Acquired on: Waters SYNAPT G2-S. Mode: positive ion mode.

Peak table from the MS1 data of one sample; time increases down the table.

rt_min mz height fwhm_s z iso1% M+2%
18.17 614.172 6.9e2 14 1 26 -
18.17 488.503 5.2e2 30 - - -
18.17 327.375 5.5e2 8 - - -
18.17 689.184 4.8e2 4 1 32 -
18.17 763.194 4.4e2 7 - - -
18.21 286.306 4.6e2 13 - - -
18.22 333.047 5.2e2 4 - - -
18.22 183.191 4.2e2 14 - - -
18.25 516.239 4.4e2 11 - - -
18.25 1058.285 8.5e2 10 - - -
18.25 460.472 7.1e2 13 - - -
18.25 1133.285 4.7e2 6 - - -
18.25 949.276 4.5e2 3 - - -
18.25 337.136 4.2e2 7 - - -
18.26 346.304 5.9e2 21 - - -
18.32 253.115 8.1e2 25 - - -
18.35 836.210 4.7e2 7 - - -
18.38 332.578 4.5e2 8 - - -
18.41 124.963 4.3e2 13 - - -
18.41 689.186 4.4e2 22 - - -
18.41 332.865 4.3e2 1 - - -
18.42 269.095 7.5e2 33 - - -
18.45 1132.307 6.6e2 4 - - -
18.47 149.024 8.5e2 49 - - -
18.47 911.241 5.4e2 12 - - -
18.49 221.081 4.4e2 17 - - -
18.54 332.930 4.8e2 7 - - -
18.57 333.012 5.3e2 14 - - -
18.57 324.144 5.1e2 8 - - -
18.59 985.258 6.3e2 41 - - -
18.60 689.189 5.1e2 28 1 38 -
18.60 243.284 4.8e2 2 - - -
18.60 528.506 4.3e2 19 - - -
18.61 440.210 4.4e2 17 - - -
18.62 947.272 6.1e2 13 - - -
18.62 516.240 4.6e2 6 - - -
18.64 333.045 5.8e2 9 - - -
18.65 346.341 5.2e2 10 - - -
18.70 911.251 4.3e2 22 - - -
18.71 388.387 8.2e2 18 - - -
18.71 253.114 5.6e2 30 - - -
18.73 873.250 7.4e2 9 - - -
18.73 911.238 7.1e2 7 - - -
18.73 874.250 6.8e2 8 - - -
18.73 875.245 6.3e2 7 - - -
18.76 124.085 4.2e2 27 - - -
18.79 415.030 6.3e2 15 - - -
18.82 332.924 4.7e2 14 - - -
18.85 202.177 4.9e2 24 - - -
18.85 948.278 4.3e2 20 - - -
18.86 542.560 7.0e2 4 - - -
18.86 371.322 4.3e2 6 - - -
18.88 341.013 6.3e2 27 - - -
18.88 280.092 6.6e2 17 - - -
18.88 911.238 5.3e2 13 - - -
18.88 332.975 4.2e2 11 - - -
18.90 1059.276 6.5e2 9 - - -
18.90 395.189 4.6e2 22 - - -
18.90 837.218 4.2e2 13 - - -
18.90 1131.312 5.8e2 9 - - -
18.90 1133.288 5.5e2 14 - - -
19.03 985.261 6.4e2 14 - - -
19.03 542.553 4.7e2 5 - - -
19.09 985.241 5.1e2 4 - - -
19.10 268.259 4.3e2 30 - - -
19.11 571.588 5.0e2 9 - - -
19.11 1133.297 4.9e2 8 - - -
19.11 911.230 4.2e2 3 - - -
19.11 837.221 6.5e2 7 - - -
19.11 544.900 4.7e2 12 - - -
19.11 516.235 6.5e2 6 - - -
19.11 488.501 5.9e2 15 - - -
19.11 327.378 5.2e2 10 - - -
19.14 230.244 8.1e2 24 - - -
19.14 474.461 4.4e2 8 - - -
19.19 614.171 6.2e2 19 - - -
19.24 874.257 4.3e2 19 - - -
19.27 984.268 5.4e2 4 - - -
19.27 539.151 4.3e2 7 1 53 -
19.29 1057.265 7.8e2 2 - - -
19.29 763.196 5.0e2 3 - - -
19.31 911.239 4.7e2 11 - - -
19.33 154.084 4.8e2 5 - - -
19.33 836.233 8.5e2 2 - - -
19.33 753.222 6.1e2 4 - - -
19.34 488.506 6.1e2 9 - - -
19.43 333.019 4.6e2 12 - - -
19.45 947.274 8.2e2 4 - - -
19.45 949.269 4.8e2 9 - - -
19.46 332.927 4.5e2 6 - - -
19.48 332.958 4.2e2 6 - - -
19.50 285.332 7.2e2 5 - - -
19.50 268.259 5.0e2 6 - - -
19.50 366.404 4.5e2 2 - - -
19.51 269.095 6.9e2 4 - - -
19.51 422.464 4.3e2 6 - - -
19.52 875.246 4.7e2 5 - - -
19.52 488.502 6.0e2 5 - - -
19.55 710.191 4.2e2 13 - - -
19.56 1058.273 8.3e2 15 - - -
